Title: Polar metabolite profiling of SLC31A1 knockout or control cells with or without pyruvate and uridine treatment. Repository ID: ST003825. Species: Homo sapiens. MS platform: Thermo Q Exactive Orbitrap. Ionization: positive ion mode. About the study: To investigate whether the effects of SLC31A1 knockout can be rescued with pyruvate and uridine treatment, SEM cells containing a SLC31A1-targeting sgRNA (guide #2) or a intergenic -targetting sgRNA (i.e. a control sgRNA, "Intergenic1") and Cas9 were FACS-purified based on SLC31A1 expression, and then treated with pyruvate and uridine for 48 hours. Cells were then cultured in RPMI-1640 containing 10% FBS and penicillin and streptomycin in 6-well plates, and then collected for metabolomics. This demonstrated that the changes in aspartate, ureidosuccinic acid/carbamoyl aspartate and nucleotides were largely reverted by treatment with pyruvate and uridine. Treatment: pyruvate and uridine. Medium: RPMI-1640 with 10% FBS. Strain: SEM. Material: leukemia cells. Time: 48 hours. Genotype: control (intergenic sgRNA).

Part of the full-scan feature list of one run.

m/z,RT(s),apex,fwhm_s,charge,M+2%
209.044,329,3.1e4,13,-,-
188.128,329,2.6e4,15,-,-
130.086,331,8.9e4,27,-,-
459.069,332,1.1e5,44,-,-
205.118,332,6.0e4,66,-,-
157.049,332,4.9e4,46,-,-
482.403,332,3.6e4,64,-,-
492.985,332,3.2e4,6,-,-
315.173,332,2.7e4,10,-,-
289.072,334,7.1e4,30,-,-
127.086,334,4.5e4,56,-,-
810.004,334,3.0e4,10,-,-
245.194,334,2.8e4,13,-,-
158.117,335,3.6e5,47,-,-
289.091,335,8.0e4,24,-,-
118.081,335,6.4e4,7,-,-
112.050,337,8.1e4,21,-,-
212.164,337,4.7e4,95,-,-
277.091,337,3.9e4,19,-,-
243.097,337,3.7e4,55,-,-
209.153,337,3.2e4,10,-,-
268.129,337,2.9e4,12,-,-
217.118,338,1.2e5,37,-,-
106.086,338,1.0e5,22,-,-
292.113,338,7.9e4,43,-,-
90.091,338,3.9e4,62,-,-
110.060,338,3.5e4,27,-,-
164.067,338,3.1e4,16,-,-
317.085,338,3.0e4,9,-,-
130.061,339,1.0e5,64,-,-
154.097,339,6.4e4,53,-,-
127.073,339,6.2e4,19,-,-
681.476,339,4.6e4,34,-,-
198.055,339,4.1e4,25,-,-
203.175,339,3.4e4,27,-,-
227.212,339,3.4e4,30,-,-
162.076,341,2.2e5,35,-,-
113.071,341,8.5e4,53,-,-
263.095,341,5.5e4,55,-,-
679.003,341,5.3e4,30,-,-
266.088,341,4.9e4,24,-,-
329.086,341,4.2e4,44,-,-
185.044,341,4.0e4,62,-,-
237.196,341,3.5e4,13,-,-
154.044,341,3.4e4,28,-,-
205.191,341,2.9e4,22,-,-
362.079,342,1.3e5,58,-,-
185.089,342,7.7e4,21,-,-
132.096,342,7.2e4,34,-,-
120.061,342,6.9e4,12,-,-
139.113,342,6.1e4,28,-,-
132.106,342,5.7e4,12,-,-
136.039,342,4.2e4,108,-,-
116.070,342,3.9e4,35,-,-
275.124,342,3.7e4,13,-,-
367.003,342,3.5e4,15,-,-
211.169,342,3.5e4,37,-,-
269.077,342,3.2e4,10,-,-
159.157,342,3.0e4,10,-,-
457.302,342,2.8e4,24,-,-
306.098,344,1.7e5,21,-,-
206.066,344,9.9e4,68,-,-
132.097,344,8.2e4,25,-,-
179.064,344,3.8e4,130,-,-
173.056,345,2.9e5,35,-,-
118.052,345,6.6e4,16,-,-
193.133,345,4.0e4,136,-,-
176.139,347,2.2e5,25,-,-
118.091,347,1.4e5,22,-,-
364.988,347,1.2e5,65,-,-
141.123,347,5.4e4,22,-,-
91.107,347,4.7e4,18,-,-
138.122,347,4.6e4,19,-,-
311.178,347,4.1e4,115,-,-
305.102,347,4.1e4,15,-,-
120.030,347,3.9e4,16,-,-
131.081,348,3.1e5,34,-,-
315.118,348,2.4e5,65,-,-
118.083,348,1.1e5,10,-,-
197.092,348,1.1e5,32,-,-
180.145,348,7.7e4,25,-,-
329.004,348,6.2e4,98,-,-
245.194,348,3.5e4,18,-,-
365.090,348,3.0e4,15,-,-
390.119,350,8.0e4,37,-,-
172.116,350,6.0e4,110,-,-
136.022,350,6.0e4,118,-,-
152.016,350,5.3e4,86,-,-
133.099,350,5.0e4,49,-,-
288.088,350,4.7e4,15,-,-
197.056,350,3.8e4,31,-,-
240.050,350,3.4e4,35,-,-
319.065,351,1.1e5,31,-,-
312.117,351,4.9e4,55,-,-
140.126,351,4.3e4,13,-,-
560.043,351,4.1e4,19,-,-
246.097,351,4.0e4,31,-,-
123.080,351,3.6e4,138,-,-
305.133,351,3.5e4,52,-,-
132.142,351,3.2e4,41,-,-
162.055,351,3.2e4,21,-,-
90.055,353,4.0e5,38,-,-
120.061,353,9.9e4,13,-,-
275.069,353,9.6e4,21,-,-
300.064,353,8.7e4,61,-,-
132.107,353,6.6e4,7,-,-
387.102,353,4.9e4,58,-,-
254.011,353,4.6e4,56,-,-
243.097,353,4.3e4,27,-,-
228.232,353,4.2e4,81,-,-
193.159,353,3.7e4,19,-,-
224.076,353,3.6e4,46,-,-
209.153,353,3.0e4,12,-,-
253.082,354,2.3e5,21,-,-
247.166,354,1.4e5,175,-,-
320.077,354,1.2e5,31,-,-
113.023,354,7.2e4,29,-,-
210.061,354,5.0e4,32,-,-
181.097,354,4.7e4,24,-,-
160.097,354,4.4e4,34,-,-
477.949,354,4.0e4,15,-,-
272.124,354,3.2e4,40,-,-
150.027,354,3.2e4,101,-,-
294.054,354,3.1e4,12,-,-
225.087,356,2.8e5,22,-,-
160.060,356,1.7e5,47,-,-
576.002,356,1.3e5,53,-,-
284.041,356,6.6e4,58,-,-
338.088,356,6.4e4,25,-,-
175.107,356,5.9e4,46,-,-
89.996,356,5.9e4,21,-,-
90.547,356,4.0e4,18,-,-
251.046,356,3.8e4,15,-,-
164.067,356,3.6e4,15,-,-
182.190,356,3.6e4,24,-,-
679.003,356,3.1e4,13,-,-
277.102,357,6.6e4,34,-,-
154.074,357,5.6e4,28,-,-
393.289,357,5.0e4,59,-,-
196.108,357,4.4e4,40,-,-
296.123,357,3.6e4,32,-,-
170.045,357,3.6e4,29,-,-
319.081,357,3.0e4,18,-,-
190.071,359,1.5e5,34,-,-
102.082,359,8.0e4,25,-,-
144.081,359,6.3e4,16,-,-
466.905,359,6.0e4,22,-,-
200.103,359,5.5e4,44,-,-
240.142,359,4.9e4,58,-,-
290.268,359,4.4e4,101,-,-
132.081,359,4.4e4,25,-,-
142.074,359,4.3e4,25,-,-
163.133,359,4.3e4,121,-,-
316.121,359,4.0e4,55,-,-
188.128,359,4.0e4,16,-,-
198.149,359,3.6e4,74,-,-
450.932,360,1.9e5,25,-,-
147.076,360,5.4e4,64,-,-
386.118,360,5.0e4,16,-,-
207.124,360,3.9e4,56,-,-
198.185,360,3.8e4,77,-,-
187.096,360,3.8e4,68,-,-
72.044,362,3.6e5,46,-,-
198.043,362,4.7e4,61,-,-
167.034,362,4.3e4,112,-,-
74.060,363,2.1e5,50,-,-
270.119,363,1.0e5,21,-,-
836.904,363,4.7e4,27,-,-
80.049,363,4.0e4,32,-,-
250.988,363,3.9e4,21,-,-
180.032,363,3.7e4,53,-,-
94.065,363,3.1e4,22,-,-
155.069,365,3.0e5,25,-,-
109.063,365,2.4e5,25,-,-
120.070,365,1.3e5,35,-,-
140.044,365,1.1e5,25,-,-
146.060,365,1.0e5,18,-,-
247.109,365,6.4e4,15,-,-
229.099,365,6.3e4,27,-,-
837.908,365,4.6e4,7,-,-
235.081,365,4.2e4,31,-,-
319.093,365,3.9e4,53,-,-
375.090,365,3.7e4,19,-,-
286.248,365,3.0e4,7,-,-
85.048,365,2.9e4,16,-,-
236.113,365,2.8e4,18,-,-
120.061,366,1.2e5,35,-,-
272.135,366,1.1e5,22,-,-
134.118,366,9.6e4,37,-,-
157.071,366,6.2e4,18,-,-
159.092,366,5.7e4,19,-,-
457.302,366,5.5e4,65,-,-
204.100,366,5.2e4,28,-,-
518.033,366,4.2e4,30,-,-
151.058,366,3.8e4,24,-,-
297.107,366,3.5e4,34,-,-
186.089,366,3.2e4,27,-,-
315.173,366,3.1e4,18,-,-
306.080,366,3.1e4,19,-,-
158.068,367,2.9e5,25,-,-
